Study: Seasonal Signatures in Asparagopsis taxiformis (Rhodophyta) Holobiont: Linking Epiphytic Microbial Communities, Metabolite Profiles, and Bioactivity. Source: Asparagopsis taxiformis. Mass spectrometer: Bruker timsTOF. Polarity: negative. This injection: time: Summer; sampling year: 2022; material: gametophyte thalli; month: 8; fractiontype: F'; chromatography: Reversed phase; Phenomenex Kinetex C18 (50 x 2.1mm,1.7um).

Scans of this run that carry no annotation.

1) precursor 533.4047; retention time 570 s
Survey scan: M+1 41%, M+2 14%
[(126.9055 : 64.1)|(143.0370 : 5.8)|(219.0879 : 9.0)|(329.2904 : 7.8)|(473.3850 : 100.0)|(474.3896 : 39.3)|(475.3908 : 15.2)]

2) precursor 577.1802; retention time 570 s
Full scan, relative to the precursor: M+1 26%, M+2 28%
[(126.9053 : 100.0)]

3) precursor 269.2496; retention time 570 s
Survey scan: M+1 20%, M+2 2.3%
[(108.0756 : 10.0)|(269.2499 : 100.0)]

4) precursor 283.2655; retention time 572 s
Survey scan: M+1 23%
[(283.2650 : 100.0)]

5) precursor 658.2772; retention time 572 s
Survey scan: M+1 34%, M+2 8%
[(126.9047 : 100.0)]

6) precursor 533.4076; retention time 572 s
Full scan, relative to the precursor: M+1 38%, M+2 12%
[(126.9057 : 33.7)|(219.0909 : 6.4)|(473.3852 : 100.0)|(474.3912 : 40.5)|(475.3946 : 13.5)]

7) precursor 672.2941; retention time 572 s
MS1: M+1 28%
[(126.9047 : 100.0)|(284.2508 : 17.5)|(284.2616 : 40.6)|(611.3286 : 18.8)]

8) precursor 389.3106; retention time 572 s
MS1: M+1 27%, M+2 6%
[(329.2927 : 59.4)|(330.2916 : 100.0)]

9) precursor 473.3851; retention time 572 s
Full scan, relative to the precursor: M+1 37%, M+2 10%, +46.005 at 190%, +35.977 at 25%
[(457.3520 : 24.2)|(473.3852 : 100.0)]

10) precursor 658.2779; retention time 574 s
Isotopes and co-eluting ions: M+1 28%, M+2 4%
[(126.9054 : 100.0)]

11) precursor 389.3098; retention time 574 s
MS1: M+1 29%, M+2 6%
[(329.2897 : 100.0)]

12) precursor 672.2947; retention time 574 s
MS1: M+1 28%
[(126.9061 : 95.8)|(284.2611 : 100.0)|(285.2641 : 31.7)|(427.1812 : 26.8)|(448.2500 : 33.1)|(488.2572 : 31.0)]

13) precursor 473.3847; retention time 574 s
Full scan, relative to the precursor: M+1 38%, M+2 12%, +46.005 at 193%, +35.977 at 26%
[(473.3855 : 100.0)]

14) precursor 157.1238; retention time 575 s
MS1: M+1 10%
[(157.1250 : 100.0)]

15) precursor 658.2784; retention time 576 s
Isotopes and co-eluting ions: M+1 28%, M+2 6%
[(126.9045 : 100.0)|(284.2572 : 19.8)|(285.2635 : 14.8)]

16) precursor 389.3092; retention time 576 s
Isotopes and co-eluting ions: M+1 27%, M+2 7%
[(295.2670 : 56.7)|(337.5772 : 100.0)]

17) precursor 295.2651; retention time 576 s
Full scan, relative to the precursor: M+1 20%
[(196.0976 : 8.9)|(295.2650 : 100.0)]

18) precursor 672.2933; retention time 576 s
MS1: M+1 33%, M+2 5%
[(126.9056 : 76.4)|(264.9861 : 13.0)|(284.2592 : 100.0)|(448.2474 : 16.1)|(598.9102 : 15.4)]

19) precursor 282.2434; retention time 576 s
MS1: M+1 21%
[(281.2470 : 100.0)|(282.2397 : 71.5)|(282.2497 : 70.3)]

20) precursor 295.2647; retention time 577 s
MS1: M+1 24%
[(295.2649 : 100.0)]

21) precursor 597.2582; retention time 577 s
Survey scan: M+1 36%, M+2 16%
[(126.9046 : 79.9)|(156.9967 : 24.3)|(267.2327 : 43.8)|(269.2512 : 23.7)|(285.1872 : 25.4)|(444.1953 : 24.9)|(533.3514 : 100.0)|(534.3624 : 34.3)|(535.3582 : 27.8)]

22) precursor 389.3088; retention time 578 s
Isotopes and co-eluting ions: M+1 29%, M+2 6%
[(329.2871 : 100.0)]

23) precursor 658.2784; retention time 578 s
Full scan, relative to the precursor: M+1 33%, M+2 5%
[(126.9047 : 100.0)|(398.1370 : 18.1)|(398.2891 : 19.4)]

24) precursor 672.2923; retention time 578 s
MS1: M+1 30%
[(126.9056 : 100.0)|(227.1079 : 25.3)|(282.2778 : 41.1)|(284.2608 : 92.5)|(285.2632 : 34.9)|(314.1844 : 39.7)|(589.5189 : 26.0)|(611.3240 : 41.8)]

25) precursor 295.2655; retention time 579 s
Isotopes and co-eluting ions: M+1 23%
[(295.2661 : 100.0)]

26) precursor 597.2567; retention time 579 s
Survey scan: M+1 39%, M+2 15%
[(126.9054 : 100.0)|(130.9601 : 35.1)|(196.0613 : 33.3)|(349.1485 : 41.4)|(443.1938 : 48.7)|(533.3498 : 91.0)|(534.3535 : 72.9)|(535.3250 : 49.6)|(535.3571 : 38.7)]

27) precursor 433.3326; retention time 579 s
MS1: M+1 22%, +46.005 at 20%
[(139.0758 : 44.0)|(359.2969 : 100.0)]

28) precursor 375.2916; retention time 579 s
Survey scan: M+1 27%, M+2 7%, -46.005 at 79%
[(374.2568 : 100.0)]

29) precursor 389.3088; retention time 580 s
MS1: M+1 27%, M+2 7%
[(329.2899 : 100.0)]

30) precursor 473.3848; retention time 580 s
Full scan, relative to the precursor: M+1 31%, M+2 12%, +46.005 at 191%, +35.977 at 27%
[(126.9059 : 24.4)|(473.3851 : 100.0)]
